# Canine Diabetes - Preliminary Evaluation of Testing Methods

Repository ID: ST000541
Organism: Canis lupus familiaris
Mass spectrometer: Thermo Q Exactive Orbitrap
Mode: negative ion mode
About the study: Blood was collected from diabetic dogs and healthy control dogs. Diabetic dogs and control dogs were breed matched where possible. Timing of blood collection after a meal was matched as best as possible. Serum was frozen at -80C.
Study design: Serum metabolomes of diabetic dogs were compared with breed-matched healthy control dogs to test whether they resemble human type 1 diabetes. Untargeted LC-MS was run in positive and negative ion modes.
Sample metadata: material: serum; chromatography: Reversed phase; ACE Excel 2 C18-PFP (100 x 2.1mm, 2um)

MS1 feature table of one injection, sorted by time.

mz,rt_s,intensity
239.0909,599,8.7e4
444.1578,599,7.6e4
93.0340,599,7.4e4
205.0117,599,7.4e4
416.0936,600,4.3e5
214.1445,600,4.1e5
225.0222,600,1.7e5
350.1115,600,1.4e5
255.1600,600,1.4e5
364.1632,600,8.4e4
339.0811,600,1.0e5
283.1284,600,8.9e4
158.8466,600,8.0e4
405.9915,600,4.0e5
645.1977,600,3.1e5
340.0745,600,1.9e5
400.0775,600,1.0e5
134.0610,600,7.1e4
886.3357,600,4.1e5
378.0952,600,3.7e5
222.1131,600,3.1e5
497.2758,600,1.3e5
651.2154,600,1.2e5
599.2011,600,8.5e4
326.1246,601,5.6e5
107.0495,601,4.6e5
880.3188,601,3.7e5
376.1065,601,1.7e5
426.0489,601,1.7e5
661.1704,601,7.7e4
224.0106,601,1.9e5
155.0714,601,9.5e4
193.0902,601,4.7e5
213.1129,601,3.3e5
164.8361,601,3.0e5
407.9879,601,2.7e5
365.0960,601,2.4e5
648.3384,601,1.9e5
361.1513,601,1.5e5
651.1406,601,9.4e4
228.1601,601,3.4e5
283.1175,601,2.4e5
122.0360,601,3.2e5
109.0406,601,3.0e5
145.0517,601,2.5e5
131.0360,601,2.5e5
107.0360,601,2.3e5
130.0410,601,1.9e5
134.0361,601,1.8e5
148.0516,601,1.5e5
136.0517,601,1.5e5
110.0358,601,1.3e5
120.0573,601,1.2e5
124.0517,601,1.2e5
111.0199,601,1.1e5
117.0202,601,1.0e5
152.0466,601,9.3e4
417.0959,601,7.9e4
118.0412,601,7.3e4
478.0639,602,1.8e5
400.0484,602,8.8e4
173.1182,602,5.2e5
239.0923,602,3.3e5
239.0018,602,1.1e5
319.1295,602,5.8e5
211.0973,603,1.1e5
88.9877,603,6.2e5
122.0361,603,1.1e5
107.0361,603,1.1e5
136.0517,603,9.6e4
107.0249,603,7.1e4
232.1011,603,3.7e5
269.1395,603,9.6e4
180.9730,603,4.0e5
166.9243,603,1.7e5
98.0244,603,8.1e4
110.0359,603,7.2e4
96.9693,604,3.6e5
347.2437,604,2.5e5
146.9611,604,1.7e5
395.1628,604,1.3e5
405.1915,605,1.4e5
178.0509,605,8.3e4
164.9570,605,9.9e4
158.9785,605,1.9e5
175.9594,605,1.7e5
253.0175,606,1.8e5
304.9138,606,1.1e5
357.1012,606,2.5e5
257.1393,606,5.2e5
276.1272,607,2.1e5
261.9847,607,1.3e5
89.0241,607,2.3e5
98.0244,607,7.2e4
93.0075,608,1.1e5
310.9309,608,1.1e5
485.1776,608,1.1e5
106.0409,609,4.9e5
88.9877,609,2.3e5
122.0362,609,8.7e4
